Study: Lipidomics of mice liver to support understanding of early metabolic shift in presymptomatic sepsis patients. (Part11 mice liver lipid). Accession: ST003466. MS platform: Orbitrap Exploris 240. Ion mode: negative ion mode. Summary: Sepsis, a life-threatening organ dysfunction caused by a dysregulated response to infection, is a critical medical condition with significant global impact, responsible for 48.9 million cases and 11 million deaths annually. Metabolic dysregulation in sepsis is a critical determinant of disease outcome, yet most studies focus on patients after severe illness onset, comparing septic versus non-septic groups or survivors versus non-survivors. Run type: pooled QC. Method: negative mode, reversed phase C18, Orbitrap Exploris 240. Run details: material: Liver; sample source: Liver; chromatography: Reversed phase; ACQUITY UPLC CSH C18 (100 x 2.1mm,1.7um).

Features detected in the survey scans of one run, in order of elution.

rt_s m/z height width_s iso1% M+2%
825 1002.600 8.9e4 5 55 -
825 715.572 8.4e4 4 - -
825 1070.586 8.2e4 5 91 -
825 1117.589 7.7e4 5 - -
826 876.676 2.7e5 4 56 -
826 1029.158 2.4e5 4 - -
826 978.232 1.5e5 4 58 -
826 861.183 1.1e5 4 124 -
826 1107.630 9.0e4 6 56 69
826 863.183 7.3e4 3 - -
827 968.225 4.4e5 4 83 81
827 1217.134 3.6e5 5 115 -
827 1153.193 2.3e5 4 - -
827 1229.204 2.1e5 5 108 -
827 977.231 1.2e5 4 - -
827 964.211 1.2e5 3 - -
827 1151.188 1.2e5 5 101 -
827 1147.093 1.1e5 5 - -
827 1180.203 9.5e4 3 - -
827 1145.095 8.7e4 4 - -
827 866.648 7.7e4 3 - -
827 306.937 7.3e4 13 - -
827 1156.190 1.1e5 5 - -
828 949.163 1.3e5 6 94 89
828 1039.215 7.3e4 8 - -
828 1040.216 8.1e4 9 84 72
829 638.573 4.0e5 5 50 15
829 628.544 2.4e5 4 45 41
829 706.560 1.3e5 4 47 -
829 772.586 1.2e5 5 50 -
829 656.564 1.2e5 4 - -
830 261.892 8.1e4 8 - -
830 854.672 3.5e5 4 60 -
830 875.144 2.3e5 4 79 69
830 1092.222 1.7e5 3 - -
830 1379.108 1.3e5 5 104 -
830 219.845 1.1e5 9 - -
830 845.644 7.5e4 4 - -
830 221.842 7.5e4 11 - -
831 1235.143 2.2e5 4 119 -
831 969.190 2.1e5 3 - -
831 1094.221 1.9e5 3 - -
831 709.542 1.8e5 4 48 -
831 777.530 1.1e5 4 51 -
831 886.654 9.7e4 5 62 -
831 1146.096 8.0e4 11 - -
831 846.639 7.6e4 3 - -
832 828.656 2.6e5 4 59 -
832 527.447 2.3e5 4 38 -
832 833.675 2.2e5 5 48 -
832 896.642 8.1e4 3 55 -
832 818.627 1.0e5 4 - -
832 1249.216 9.0e4 5 81 -
832 492.898 8.4e4 85 - -
833 716.600 2.2e5 3 63 -
833 769.464 2.1e5 3 58 83
833 726.526 1.2e5 3 56 -
833 424.911 1.0e5 81 - -
833 1267.224 8.8e4 8 - -
833 370.886 7.7e4 87 - -
833 1263.141 7.6e4 5 106 -
834 760.564 4.2e5 4 51 -
834 779.492 2.1e5 3 51 -
834 644.596 1.6e5 5 - -
834 784.614 1.6e5 3 - -
834 789.522 1.4e5 3 - -
834 742.566 1.0e5 3 - -
834 724.525 1.0e5 3 - -
834 294.885 7.7e4 36 - -
834 828.555 7.5e4 3 - -
834 778.566 2.4e5 3 71 -
834 822.602 1.7e5 4 - -
834 644.851 1.4e5 32 - -
834 259.934 1.1e5 185 - -
834 729.615 9.0e4 3 - -
835 508.876 2.3e5 28 - -
835 871.692 2.2e5 3 - -
835 254.917 1.1e5 26 - -
835 734.550 1.0e5 3 - -
835 1265.141 9.5e4 12 88 -
835 248.900 8.3e4 32 - -
835 530.867 8.1e4 26 - -
835 737.593 7.9e4 9 - -
835 718.854 7.3e4 22 - -
836 310.931 4.6e5 212 - -
836 1093.220 3.9e5 5 71 49
836 203.087 3.8e5 5 - -
836 1336.198 3.5e5 5 108 -
836 1326.174 3.3e5 6 - -
836 1169.238 3.1e5 5 114 100
836 1091.222 3.1e5 5 - -
836 1273.306 2.8e5 3 - -
836 1347.224 2.7e5 3 74 63
836 875.145 2.3e5 4 85 82
836 1388.172 1.9e5 3 44 -
836 203.074 1.2e5 6 - -
836 1173.236 1.2e5 6 - -
836 1037.236 8.8e4 3 - -
836 665.555 8.4e4 5 - -
836 1265.221 8.1e4 11 - -
836 1373.181 7.7e4 5 107 -
836 224.027 4.2e5 4 - -
836 567.088 4.1e5 3 42 37
836 225.025 3.9e5 3 - -
836 1274.306 3.8e5 3 79 71
836 844.643 3.2e5 4 - -
836 387.097 2.8e5 3 - -
836 240.058 2.6e5 3 - -
836 241.056 2.5e5 3 - -
836 1260.287 2.2e5 4 95 106
836 1361.293 2.2e5 5 86 69
836 1367.259 2.0e5 4 113 103
836 1154.188 1.8e5 5 99 -
836 1097.204 1.7e5 4 90 85
836 1151.189 1.7e5 5 94 -
836 1360.298 1.6e5 3 - -
836 903.632 1.5e5 4 - -
836 990.648 1.4e5 5 - -
836 951.234 1.3e5 3 - -
836 395.908 1.1e5 25 - -
836 1359.299 1.1e5 3 - -
836 1291.275 1.0e5 3 - -
836 498.848 9.9e4 24 - -
836 1293.272 9.4e4 4 - -
836 1386.262 8.4e4 4 - -
836 1112.611 8.2e4 4 - -
837 877.701 4.0e5 4 45 16
837 922.660 3.0e5 3 46 -
837 981.649 3.0e5 5 57 -
837 835.646 1.7e5 4 51 -
837 201.071 1.6e5 5 - -
837 1043.621 1.5e5 3 - -
837 521.082 1.5e5 3 - -
837 1278.101 1.3e5 9 - -
838 1204.177 2.1e5 5 95 52
838 1203.175 1.3e5 6 - -
838 1049.637 1.2e5 5 78 -
838 945.688 9.4e4 4 62 -
839 232.915 1.3e5 89 - -
839 1194.159 1.2e5 3 83 -
839 1193.155 7.5e4 5 - -
839 1202.197 7.5e4 3 - -
840 1179.180 9.4e4 14 - -
840 327.921 8.1e4 86 - -
840 735.558 7.7e4 5 - -
842 461.116 2.5e5 4 46 27
842 1157.169 2.3e5 9 115 -
842 1085.128 4.2e5 5 91 97
842 1169.237 4.0e5 5 103 95
842 1094.221 2.6e5 5 74 -
842 1180.793 1.5e5 4 55 20
842 1125.208 1.4e5 5 102 105
842 507.121 1.2e5 4 43 -
842 1319.146 8.8e4 4 77 87
843 1091.222 3.2e5 5 89 -
843 871.692 1.8e5 5 51 23
843 890.692 1.8e5 4 47 -
843 637.589 1.7e5 5 39 -
843 746.137 1.7e5 5 - -
843 1120.241 1.3e5 3 59 42
843 627.560 9.0e4 5 35 -
843 1114.229 8.6e4 7 - -
843 654.581 7.9e4 4 - -
844 789.144 9.8e4 5 76 61
844 1207.261 8.9e4 3 - -
846 710.630 3.1e5 4 56 14
846 700.602 2.3e5 4 64 42
846 727.621 1.3e5 4 42 -
846 778.617 1.2e5 4 51 -
846 720.372 9.0e4 3 - -
846 723.609 8.7e4 4 60 -
846 684.615 9.9e4 3 45 -
847 1119.209 1.8e5 5 56 28
847 756.591 7.7e4 5 - -
848 1153.188 1.8e5 5 67 54
848 1139.242 1.7e5 3 106 93
848 1151.192 1.2e5 6 107 -
848 1229.205 1.2e5 5 107 -
848 652.589 7.7e4 4 - -
848 1018.740 1.6e5 5 63 29
850 1085.128 2.6e5 4 99 102
850 874.699 1.2e5 4 63 -
850 1243.239 8.4e4 7 79 55
850 1205.261 2.0e5 10 - -
851 1207.261 2.3e5 11 - -
851 704.621 1.7e5 4 37 -
852 1335.306 1.9e5 5 - -
852 885.706 1.0e5 4 45 -
852 1425.180 7.3e4 9 - -
852 695.594 4.9e5 5 44 16
852 743.139 2.0e5 6 - -
852 1435.314 1.6e5 4 98 98
852 744.140 1.5e5 5 - -
852 745.138 1.2e5 4 61 -
852 201.071 1.1e5 4 - -
852 1449.204 9.5e4 4 80 -
853 849.661 4.6e5 5 53 51
853 297.047 4.5e5 3 20 -
853 224.027 3.6e5 4 15 -
853 1348.326 3.1e5 4 84 68
853 387.097 3.0e5 3 29 -
853 1401.184 2.9e5 4 121 -
853 1410.216 2.8e5 4 109 -
853 225.025 2.8e5 3 - -
853 1421.252 2.7e5 3 92 -
853 746.591 2.7e5 6 51 -
853 203.087 2.6e5 4 - -
853 876.680 2.3e5 5 55 -
853 240.059 2.2e5 3 - -
853 1347.325 2.2e5 4 - -
853 944.664 1.9e5 5 55 -
853 1400.184 1.7e5 4 - -
853 203.074 1.6e5 4 - -
853 1441.280 1.4e5 4 124 -
853 241.056 1.4e5 4 - -
853 1420.243 1.4e5 5 - -
853 691.581 1.3e5 5 51 -
853 1011.639 1.3e5 5 102 -
853 1047.610 1.1e5 5 66 -
853 975.662 1.1e5 5 53 -
853 933.630 1.1e5 4 54 -
853 1424.239 1.1e5 3 - -
853 1025.252 1.0e5 3 - -
853 1079.628 1.0e5 5 99 -
853 1073.608 8.9e4 3 - -
853 1027.251 8.9e4 3 - -
853 1365.294 8.7e4 4 111 75
853 1433.322 8.3e4 4 117 -
853 979.622 8.2e4 3 - -
853 1147.616 7.6e4 4 - -
853 1183.583 7.6e4 5 - -
853 1063.652 4.3e5 5 62 23
853 989.647 3.3e5 5 55 21
853 917.649 3.2e5 5 53 55
853 985.636 2.9e5 5 45 40
853 1057.635 2.8e5 5 53 22
853 1131.641 2.0e5 5 55 -
853 943.651 1.8e5 4 - -
853 1193.610 1.6e5 5 50 -
853 911.653 1.2e5 5 62 -
853 1354.193 1.1e5 11 - -
853 1121.612 1.0e5 5 - -
853 973.670 1.0e5 3 - -
853 1329.583 8.0e4 3 - -
853 1137.589 7.7e4 4 70 -
853 1001.617 7.3e4 6 92 -
853 1109.644 7.3e4 5 - -
854 1206.262 2.3e5 11 - -
854 1125.622 2.2e5 5 62 -
854 1336.304 2.1e5 5 69 -
854 1053.625 1.4e5 6 76 -
854 1334.305 1.2e5 5 - -
854 1199.628 1.2e5 4 - -
854 1261.596 8.9e4 6 61 -
855 1208.260 1.6e5 10 58 -
855 684.547 1.3e5 4 - -
856 757.504 4.8e5 3 45 12
856 753.531 3.0e5 3 42 -
856 1248.219 2.4e5 7 111 -
856 346.018 2.2e5 14 13 -
856 1160.166 1.5e5 5 62 41
856 1251.215 1.5e5 7 - -
856 1307.186 1.2e5 9 119 -
856 872.681 1.2e5 5 62 -
856 766.401 1.0e5 3 41 67
856 756.372 9.5e4 4 - -
856 675.515 8.9e4 3 45 -
856 1355.190 8.4e4 15 82 -
856 702.533 7.9e4 4 - -
857 965.195 1.3e5 9 90 69
858 1268.175 1.5e5 3 50 56
858 1278.212 8.3e4 3 61 -
858 1192.815 7.5e4 4 90 -
862 762.577 1.8e5 4 71 25
862 781.508 1.3e5 4 32 41
862 1423.175 1.0e5 8 87 -
863 806.596 4.8e5 4 63 -
863 771.478 1.2e5 4 - -
863 773.477 7.5e4 4 50 -
863 856.688 3.9e5 4 53 15
863 924.675 1.3e5 4 58 -
864 734.591 3.3e5 3 46 14
864 679.582 2.4e5 4 61 -
864 846.659 1.3e5 5 62 47
864 1422.178 1.0e5 11 - -
864 780.580 9.0e4 3 61 -
866 504.864 1.2e5 264 - -
866 1189.247 1.0e5 5 72 54
866 1098.202 8.3e4 4 96 -
867 1485.233 1.6e5 5 127 -
867 300.902 1.5e5 86 - -
867 1421.343 1.5e5 3 99 -
867 965.195 7.9e4 5 - -
867 313.078 4.4e5 4 23 -
867 446.906 3.2e5 87 - -
867 1476.207 2.6e5 5 86 76
867 224.027 2.5e5 4 - -
867 297.047 2.0e5 3 - -
867 225.025 1.9e5 4 - -
867 1474.205 1.6e5 5 102 -
867 240.059 1.1e5 3 - -
867 1484.233 1.1e5 5 - -
867 967.195 9.0e4 4 - -
867 430.860 8.4e4 7 - -
867 966.196 8.4e4 5 - -
867 566.835 8.1e4 40 - -
867 646.856 8.1e4 6 - -
868 514.893 2.7e5 60 - -
868 1408.326 2.3e5 5 104 -
868 1250.218 1.9e5 45 - -
868 576.863 1.8e5 34 - -
868 203.074 1.5e5 3 - -
868 1221.132 1.2e5 9 - -
868 598.854 8.2e4 13 - -
868 1293.226 8.0e4 9 108 -
868 384.875 7.4e4 6 - -
868 1233.259 7.3e4 5 - -
869 582.880 2.5e5 57 - -
869 203.087 2.4e5 5 - -
869 1330.213 2.3e5 3 81 59
869 368.889 2.0e5 270 - -
869 436.877 1.4e5 59 - -
869 646.614 1.1e5 4 - -
869 201.071 1.0e5 6 - -
869 791.536 1.0e5 4 - -
869 1235.257 9.4e4 4 60 -
869 786.628 8.8e4 5 - -
869 744.583 8.3e4 3 - -
869 762.577 2.7e5 5 67 24
869 771.479 1.5e5 5 67 73
869 873.706 1.4e5 5 41 -
869 718.617 1.4e5 4 58 -
869 781.507 1.4e5 5 66 -
869 712.838 1.1e5 13 - -
869 1340.251 7.8e4 3 131 -
869 728.539 7.5e4 5 - -
870 1296.222 7.6e4 11 - -
871 1252.220 7.3e4 23 67 -
872 1361.210 1.0e5 11 109 -
872 1311.206 8.4e4 9 92 -
875 1161.166 9.3e4 7 51 -
875 1233.257 8.1e4 5 113 101
876 1331.306 3.7e5 3 106 -
876 1342.194 8.0e4 4 89 85
879 712.646 9.4e4 5 55 -
879 697.610 1.4e5 4 39 -
880 680.620 3.5e5 4 51 13
880 670.591 1.6e5 5 51 45
881 1486.352 4.3e5 3 110 109
881 1459.336 4.2e5 3 144 -
881 313.078 3.2e5 3 22 11
881 224.027 1.7e5 3 - -
881 1482.343 1.5e5 4 134 -
881 297.047 1.3e5 3 - -
881 225.025 1.3e5 3 - -
881 240.059 7.6e4 3 - -
882 1220.847 1.8e5 4 80 45
884 706.635 1.8e5 4 50 -
884 696.607 1.1e5 4 - -
884 743.139 8.1e4 6 66 53
885 1247.219 2.2e5 30 - -
885 1397.238 9.1e4 15 120 -
886 607.328 9.0e4 8 45 -
886 784.404 7.3e4 4 40 97
887 713.575 2.7e5 4 40 11
887 781.562 2.0e5 4 42 -
887 785.536 1.8e5 5 41 -
888 1132.795 7.7e4 4 79 29
890 1187.252 1.8e5 5 108 -
890 1225.227 7.4e4 4 70 61
890 1301.246 7.2e4 5 98 -
891 1406.327 2.9e5 3 99 73
891 1157.168 2.1e5 7 110 -
891 1405.326 2.0e5 4 - -
891 847.585 1.5e5 6 60 18
893 239.060 2.0e5 4 - -
893 313.078 1.8e5 4 15 -
893 297.047 1.1e5 3 - -
893 224.027 1.1e5 3 - -
895 711.625 3.6e5 4 50 13
895 762.622 2.2e5 4 48 -
895 707.613 2.1e5 4 42 18
895 808.612 9.1e4 4 52 -
897 1337.269 8.7e4 17 - -
898 1338.269 1.2e5 17 93 73
898 955.588 1.1e5 5 58 25
898 1188.252 9.6e4 4 - -
898 720.651 7.8e4 3 - -
898 1097.201 7.6e4 3 104 104
900 1445.949 8.6e4 5 86 48
903 1495.965 2.4e5 5 94 43
904 239.060 2.1e5 4 - -
904 313.078 1.4e5 4 26 -
904 224.027 1.1e5 3 - -
904 297.047 9.5e4 4 - -
904 225.025 7.6e4 3 - -
904 743.139 7.3e4 9 - -
905 226.966 2.1e5 286 16 15
905 794.621 1.4e5 5 71 18
910 1472.965 2.7e5 7 - -
